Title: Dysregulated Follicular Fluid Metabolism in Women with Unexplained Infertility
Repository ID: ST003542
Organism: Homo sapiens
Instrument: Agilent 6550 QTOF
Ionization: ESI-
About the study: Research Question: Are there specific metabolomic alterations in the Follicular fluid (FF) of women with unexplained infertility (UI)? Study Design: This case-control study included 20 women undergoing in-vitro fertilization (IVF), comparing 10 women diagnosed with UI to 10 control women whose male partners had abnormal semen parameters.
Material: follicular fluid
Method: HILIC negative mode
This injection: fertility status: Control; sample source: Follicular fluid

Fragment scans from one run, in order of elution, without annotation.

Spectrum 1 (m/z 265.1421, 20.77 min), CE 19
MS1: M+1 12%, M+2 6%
116.994 = 2 | 121.009 = 2 | 130.978 = 6 | 135.004 = 1 | 165.005 = 3 | 168.980 = 1 | 170.986 = 1 | 178.976 = 1 | 179.985 = 4 | 199.991 = 3 | 220.976 = 1 | 248.972 = 1 | 265.142 = 100

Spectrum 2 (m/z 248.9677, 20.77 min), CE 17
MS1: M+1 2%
108.986 = 2 | 119.040 = 2 | 125.034 = 1 | 136.977 = 2 | 154.997 = 1 | 162.046 = 1 | 189.986 = 1 | 191.019 = 1 | 210.981 = 1 | 248.967 = 100

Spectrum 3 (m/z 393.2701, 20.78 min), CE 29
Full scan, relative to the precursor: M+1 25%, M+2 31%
118.987 = 28 | 122.057 = 26 | 124.981 = 56 | 127.983 = 27 | 129.051 = 26 | 148.011 = 62 | 154.971 = 38 | 161.023 = 27 | 178.987 = 41 | 182.982 = 28 | 184.999 = 30 | 198.993 = 43 | 202.952 = 57 | 216.981 = 26 | 221.995 = 34 | 224.963 = 64 | 226.988 = 34 | 232.976 = 62 | 240.984 = 59 | 241.986 = 32 | 245.988 = 48 | 253.959 = 33 | 260.999 = 45 | 264.028 = 26 | 286.985 = 27 | 295.004 = 41 | 302.975 = 28 | 313.989 = 25 | 314.964 = 29 | 323.018 = 30 | 325.979 = 51 | 328.977 = 46 | 331.014 = 40 | 339.192 = 80 | 372.973 = 32 | 376.968 = 100

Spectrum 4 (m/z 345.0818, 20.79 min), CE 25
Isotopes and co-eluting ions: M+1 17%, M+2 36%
108.989 = 21 | 116.988 = 10 | 119.014 = 100 | 121.009 = 9 | 130.986 = 8 | 132.011 = 16 | 138.072 = 8 | 146.019 = 9 | 160.988 = 11 | 174.994 = 10 | 192.971 = 14 | 225.986 = 11 | 228.984 = 10 | 229.081 = 15 | 229.999 = 10 | 233.093 = 8 | 237.784 = 9 | 244.951 = 10 | 245.094 = 17 | 248.967 = 37 | 249.985 = 11 | 251.074 = 8 | 255.003 = 23 | 258.927 = 9 | 268.981 = 12 | 274.874 = 9 | 276.078 = 13 | 280.977 = 15 | 281.977 = 8 | 291.094 = 17 | 297.984 = 11 | 298.976 = 10 | 305.102 = 9 | 306.965 = 12 | 311.170 = 8 | 345.078 = 21

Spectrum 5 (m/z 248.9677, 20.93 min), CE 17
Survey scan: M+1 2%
159.996 = 1 | 166.981 = 1 | 175.030 = 1 | 186.975 = 1 | 221.114 = 1 | 230.986 = 1 | 248.967 = 100

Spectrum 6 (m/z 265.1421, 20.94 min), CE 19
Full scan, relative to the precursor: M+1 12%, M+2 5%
116.983 = 3 | 123.976 = 2 | 128.988 = 1 | 135.029 = 5 | 141.995 = 3 | 165.016 = 3 | 178.985 = 4 | 179.005 = 3 | 205.006 = 3 | 213.009 = 2 | 222.987 = 5 | 223.014 = 1 | 248.984 = 3 | 265.143 = 100

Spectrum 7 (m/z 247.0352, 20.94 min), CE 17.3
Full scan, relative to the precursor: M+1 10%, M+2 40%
108.986 = 52 | 120.038 = 53 | 131.137 = 24 | 165.988 = 100 | 175.044 = 32 | 212.085 = 69 | 228.975 = 29

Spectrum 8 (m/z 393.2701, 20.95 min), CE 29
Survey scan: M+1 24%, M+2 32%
108.891 = 12 | 108.910 = 17 | 118.987 = 14 | 141.054 = 14 | 146.977 = 10 | 154.992 = 16 | 178.986 = 41 | 189.013 = 11 | 197.107 = 10 | 208.983 = 13 | 213.036 = 11 | 224.008 = 13 | 236.016 = 31 | 246.037 = 22 | 246.128 = 17 | 248.078 = 15 | 252.940 = 25 | 256.001 = 23 | 257.003 = 18 | 257.160 = 13 | 271.034 = 13 | 278.978 = 12 | 285.007 = 19 | 285.995 = 11 | 287.997 = 10 | 304.961 = 13 | 306.976 = 25 | 314.977 = 13 | 316.976 = 18 | 325.130 = 12 | 328.012 = 19 | 336.921 = 8 | 339.192 = 100 | 354.980 = 11 | 366.974 = 17 | 374.968 = 21

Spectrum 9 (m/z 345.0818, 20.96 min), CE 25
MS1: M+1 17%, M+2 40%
115.050 = 12 | 119.012 = 100 | 120.012 = 13 | 130.993 = 19 | 135.053 = 11 | 145.041 = 16 | 153.985 = 13 | 154.982 = 13 | 160.993 = 19 | 168.983 = 12 | 174.060 = 15 | 188.038 = 17 | 194.982 = 19 | 196.984 = 10 | 212.055 = 9 | 218.976 = 12 | 221.975 = 16 | 221.991 = 15 | 228.986 = 14 | 238.043 = 10 | 239.985 = 18 | 241.000 = 13 | 245.089 = 38 | 246.097 = 10 | 248.944 = 23 | 248.968 = 47 | 253.029 = 10 | 261.985 = 15 | 262.005 = 12 | 263.055 = 10 | 277.998 = 12 | 278.981 = 14 | 291.082 = 18 | 296.999 = 12 | 327.930 = 21 | 345.083 = 17

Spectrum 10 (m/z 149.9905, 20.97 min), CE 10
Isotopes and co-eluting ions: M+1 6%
105.997 = 55 | 108.023 = 100 | 108.032 = 63 | 134.019 = 21 | 149.990 = 80

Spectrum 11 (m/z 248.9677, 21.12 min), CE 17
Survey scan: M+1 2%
248.968 = 100 | 249.049 = 1

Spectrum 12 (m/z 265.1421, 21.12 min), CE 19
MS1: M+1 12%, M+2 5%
104.992 = 2 | 116.013 = 4 | 130.019 = 2 | 144.048 = 1 | 153.841 = 1 | 154.985 = 1 | 204.986 = 2 | 265.143 = 100

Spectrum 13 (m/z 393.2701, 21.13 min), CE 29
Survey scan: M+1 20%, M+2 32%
108.895 = 17 | 110.888 = 18 | 118.972 = 26 | 148.983 = 32 | 150.030 = 22 | 170.984 = 46 | 178.977 = 12 | 187.938 = 35 | 192.983 = 17 | 199.067 = 17 | 204.979 = 20 | 210.001 = 27 | 211.005 = 12 | 216.979 = 13 | 239.053 = 24 | 244.979 = 28 | 270.993 = 29 | 272.997 = 32 | 278.987 = 11 | 282.280 = 8 | 284.966 = 18 | 292.975 = 43 | 305.977 = 22 | 314.965 = 12 | 316.982 = 36 | 319.966 = 17 | 328.973 = 23 | 329.230 = 10 | 333.092 = 9 | 339.194 = 100 | 345.034 = 55 | 348.010 = 15 | 350.158 = 33 | 351.179 = 12 | 354.997 = 32 | 355.033 = 8

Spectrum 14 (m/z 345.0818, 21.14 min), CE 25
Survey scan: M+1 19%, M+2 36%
104.981 = 7 | 115.051 = 6 | 119.014 = 36 | 120.003 = 10 | 121.005 = 4 | 125.927 = 6 | 128.994 = 4 | 132.983 = 6 | 140.989 = 5 | 149.992 = 12 | 174.014 = 8 | 180.997 = 9 | 182.992 = 9 | 211.989 = 5 | 223.002 = 7 | 224.018 = 7 | 237.983 = 10 | 245.071 = 13 | 245.094 = 13 | 248.926 = 8 | 248.967 = 100 | 253.028 = 10 | 257.914 = 5 | 257.992 = 4 | 260.993 = 5 | 261.983 = 8 | 264.078 = 7 | 264.985 = 9 | 270.123 = 4 | 291.098 = 8 | 306.007 = 4 | 306.991 = 4 | 309.005 = 5 | 326.966 = 5 | 326.979 = 5 | 327.962 = 5

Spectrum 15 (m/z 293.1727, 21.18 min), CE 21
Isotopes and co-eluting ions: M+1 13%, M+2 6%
107.996 = 3 | 109.965 = 3 | 113.028 = 4 | 118.988 = 5 | 119.013 = 3 | 125.033 = 3 | 130.989 = 2 | 140.993 = 3 | 155.982 = 2 | 163.014 = 3 | 164.997 = 7 | 166.967 = 5 | 169.987 = 5 | 177.986 = 2 | 180.055 = 4 | 180.987 = 2 | 183.007 = 27 | 184.007 = 12 | 211.002 = 2 | 220.109 = 3 | 221.052 = 2 | 221.151 = 17 | 225.054 = 2 | 226.983 = 6 | 227.025 = 3 | 228.948 = 3 | 234.991 = 4 | 237.092 = 2 | 248.973 = 5 | 254.981 = 7 | 264.085 = 2 | 266.979 = 2 | 272.986 = 2 | 274.005 = 4 | 275.968 = 3 | 293.171 = 100

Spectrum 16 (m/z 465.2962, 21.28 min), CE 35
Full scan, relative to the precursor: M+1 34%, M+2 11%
134.983 = 4 | 136.975 = 5 | 169.003 = 5 | 211.902 = 4 | 216.979 = 4 | 220.976 = 5 | 228.986 = 4 | 238.046 = 3 | 252.995 = 5 | 255.090 = 5 | 263.983 = 4 | 266.983 = 7 | 268.971 = 3 | 278.973 = 4 | 287.983 = 4 | 292.015 = 4 | 302.972 = 4 | 322.968 = 3 | 323.162 = 4 | 324.164 = 5 | 325.957 = 6 | 338.187 = 4 | 338.981 = 7 | 347.959 = 7 | 352.165 = 4 | 353.180 = 8 | 355.059 = 3 | 362.909 = 4 | 385.977 = 6 | 387.787 = 12 | 406.990 = 6 | 428.000 = 5 | 444.895 = 4 | 445.980 = 3 | 449.022 = 5 | 465.297 = 100

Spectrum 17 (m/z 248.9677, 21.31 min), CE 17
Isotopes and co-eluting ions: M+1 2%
248.968 = 100 | 249.025 = 1 | 249.056 = 1 | 249.149 = 1

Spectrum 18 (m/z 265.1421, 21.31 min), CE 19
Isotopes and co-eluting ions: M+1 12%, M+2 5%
108.975 = 6 | 128.996 = 2 | 130.973 = 1 | 140.007 = 1 | 148.035 = 3 | 181.005 = 3 | 215.004 = 2 | 228.023 = 3 | 265.142 = 100

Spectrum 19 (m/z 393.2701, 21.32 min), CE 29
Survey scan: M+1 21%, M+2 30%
101.020 = 9 | 108.990 = 12 | 122.973 = 10 | 135.000 = 10 | 137.068 = 13 | 145.993 = 13 | 174.129 = 11 | 183.001 = 14 | 184.016 = 12 | 196.999 = 20 | 202.050 = 9 | 204.986 = 15 | 219.053 = 10 | 228.965 = 11 | 228.981 = 10 | 233.114 = 10 | 233.992 = 12 | 240.985 = 9 | 253.999 = 15 | 274.986 = 11 | 275.016 = 23 | 275.067 = 14 | 295.746 = 10 | 295.986 = 14 | 304.973 = 13 | 308.982 = 23 | 314.985 = 16 | 316.071 = 9 | 326.960 = 9 | 333.980 = 11 | 336.990 = 20 | 337.201 = 24 | 339.162 = 11 | 339.194 = 100 | 372.982 = 10 | 376.003 = 13

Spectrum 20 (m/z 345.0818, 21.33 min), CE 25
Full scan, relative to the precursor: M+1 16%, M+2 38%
101.058 = 8 | 119.013 = 42 | 120.019 = 4 | 145.047 = 3 | 168.971 = 5 | 174.055 = 5 | 175.004 = 6 | 175.040 = 3 | 176.105 = 3 | 197.992 = 5 | 202.989 = 3 | 210.994 = 8 | 215.998 = 4 | 222.982 = 4 | 236.037 = 3 | 240.984 = 7 | 245.091 = 12 | 245.941 = 3 | 246.003 = 6 | 246.097 = 4 | 248.968 = 100 | 257.931 = 5 | 259.042 = 4 | 263.086 = 7 | 266.001 = 4 | 267.979 = 5 | 270.054 = 6 | 278.984 = 5 | 285.978 = 4 | 291.090 = 4 | 296.999 = 4 | 306.970 = 4 | 308.970 = 3 | 324.981 = 4 | 326.998 = 3 | 327.975 = 5

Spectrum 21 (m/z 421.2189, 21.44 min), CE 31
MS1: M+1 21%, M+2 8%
108.987 = 46 | 110.057 = 39 | 126.999 = 42 | 130.989 = 100 | 135.077 = 41 | 141.079 = 49 | 144.986 = 37 | 159.042 = 48 | 168.035 = 41 | 175.040 = 46 | 187.008 = 45 | 199.160 = 32 | 206.014 = 42 | 206.995 = 54 | 219.999 = 45 | 231.053 = 52 | 238.988 = 45 | 257.981 = 35 | 278.988 = 61 | 292.051 = 33 | 293.988 = 51 | 297.984 = 31 | 300.978 = 34 | 307.031 = 57 | 325.005 = 39 | 334.998 = 34 | 339.141 = 31 | 340.979 = 58 | 342.976 = 37 | 351.082 = 58 | 361.135 = 37 | 364.975 = 58 | 380.972 = 44 | 385.300 = 48 | 404.970 = 30 | 421.219 = 84

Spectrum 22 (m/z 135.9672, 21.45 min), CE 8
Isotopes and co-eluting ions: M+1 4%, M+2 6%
108.010 = 11 | 135.969 = 100

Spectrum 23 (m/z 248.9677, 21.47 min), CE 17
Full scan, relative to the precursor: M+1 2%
132.983 = 2 | 163.000 = 1 | 164.002 = 1 | 192.001 = 1 | 217.978 = 2 | 230.982 = 1 | 232.987 = 1 | 233.008 = 1 | 235.988 = 1 | 236.990 = 1 | 248.968 = 100

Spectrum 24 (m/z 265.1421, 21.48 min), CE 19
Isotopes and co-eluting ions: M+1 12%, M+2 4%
108.985 = 1 | 220.985 = 1 | 265.142 = 100

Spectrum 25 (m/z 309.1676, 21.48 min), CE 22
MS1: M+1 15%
119.039 = 3 | 122.970 = 8 | 136.973 = 2 | 138.020 = 5 | 170.001 = 2 | 183.008 = 94 | 183.171 = 3 | 184.016 = 25 | 185.010 = 4 | 198.033 = 3 | 211.040 = 3 | 247.203 = 3 | 253.072 = 3 | 309.168 = 100

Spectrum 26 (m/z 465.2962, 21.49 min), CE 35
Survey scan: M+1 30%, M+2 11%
108.986 = 7 | 115.987 = 7 | 121.008 = 4 | 179.999 = 5 | 194.075 = 5 | 206.129 = 4 | 208.978 = 3 | 216.997 = 3 | 229.005 = 4 | 229.085 = 5 | 230.998 = 3 | 239.985 = 5 | 240.014 = 4 | 252.978 = 4 | 272.951 = 5 | 277.092 = 4 | 281.981 = 3 | 287.168 = 3 | 291.988 = 4 | 292.974 = 3 | 306.935 = 3 | 309.967 = 4 | 319.000 = 4 | 319.959 = 3 | 324.980 = 6 | 329.035 = 5 | 337.182 = 3 | 343.961 = 3 | 351.195 = 13 | 354.940 = 8 | 378.016 = 4 | 378.957 = 3 | 398.980 = 3 | 406.955 = 3 | 448.302 = 3 | 465.295 = 100

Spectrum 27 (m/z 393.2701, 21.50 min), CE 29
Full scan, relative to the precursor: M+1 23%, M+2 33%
122.970 = 35 | 146.986 = 7 | 148.982 = 7 | 182.973 = 9 | 183.006 = 18 | 198.100 = 10 | 202.001 = 8 | 202.054 = 7 | 207.004 = 8 | 223.997 = 9 | 227.193 = 15 | 228.986 = 8 | 229.003 = 7 | 240.985 = 20 | 245.006 = 15 | 246.048 = 7 | 247.990 = 7 | 248.990 = 8 | 252.984 = 7 | 253.087 = 15 | 254.081 = 12 | 254.992 = 7 | 256.981 = 14 | 272.980 = 13 | 287.003 = 7 | 298.983 = 11 | 306.992 = 6 | 308.982 = 10 | 322.099 = 15 | 328.978 = 12 | 336.984 = 12 | 337.199 = 16 | 339.154 = 25 | 339.193 = 100 | 356.972 = 7 | 373.991 = 14

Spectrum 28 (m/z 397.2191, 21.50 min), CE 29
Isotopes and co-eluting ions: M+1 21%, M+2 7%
110.898 = 2 | 119.052 = 2 | 122.973 = 11 | 123.969 = 2 | 127.035 = 2 | 140.072 = 3 | 142.986 = 3 | 143.989 = 2 | 164.991 = 2 | 166.985 = 2 | 178.007 = 6 | 183.008 = 12 | 183.171 = 2 | 184.018 = 2 | 190.984 = 6 | 211.024 = 2 | 223.037 = 2 | 262.069 = 3 | 293.988 = 2 | 310.983 = 3 | 316.989 = 2 | 317.980 = 4 | 318.951 = 3 | 322.985 = 2 | 325.176 = 18 | 326.188 = 2 | 336.998 = 3 | 339.194 = 48 | 340.156 = 2 | 340.196 = 9 | 340.976 = 4 | 341.195 = 5 | 342.136 = 2 | 361.002 = 2 | 379.989 = 2 | 397.219 = 100

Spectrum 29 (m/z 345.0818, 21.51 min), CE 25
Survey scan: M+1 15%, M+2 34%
108.898 = 10 | 118.028 = 7 | 119.012 = 100 | 120.015 = 19 | 125.922 = 10 | 143.080 = 6 | 145.086 = 4 | 146.027 = 7 | 168.062 = 5 | 168.980 = 7 | 172.996 = 6 | 175.985 = 8 | 178.987 = 8 | 182.986 = 12 | 193.007 = 5 | 197.014 = 5 | 202.048 = 7 | 209.996 = 6 | 216.987 = 14 | 218.981 = 5 | 225.060 = 5 | 237.035 = 5 | 245.093 = 10 | 246.086 = 6 | 248.965 = 82 | 253.014 = 9 | 258.009 = 5 | 261.980 = 10 | 266.986 = 16 | 268.985 = 5 | 282.971 = 12 | 291.072 = 9 | 291.099 = 18 | 301.003 = 10 | 328.965 = 6 | 345.079 = 8

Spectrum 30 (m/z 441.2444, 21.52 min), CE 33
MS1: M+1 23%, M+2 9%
112.982 = 3 | 122.971 = 7 | 130.097 = 3 | 140.992 = 2 | 175.038 = 20 | 176.036 = 3 | 183.171 = 2 | 189.074 = 2 | 191.848 = 2 | 192.002 = 2 | 211.001 = 2 | 241.006 = 3 | 241.021 = 3 | 247.948 = 2 | 253.000 = 2 | 259.006 = 2 | 269.071 = 4 | 276.980 = 2 | 285.978 = 2 | 293.171 = 3 | 297.131 = 2 | 311.159 = 3 | 318.973 = 3 | 325.143 = 2 | 325.171 = 9 | 326.187 = 3 | 326.979 = 2 | 359.930 = 3 | 368.964 = 2 | 371.153 = 2 | 380.968 = 3 | 393.000 = 2 | 399.074 = 2 | 401.998 = 4 | 402.970 = 3 | 441.246 = 100
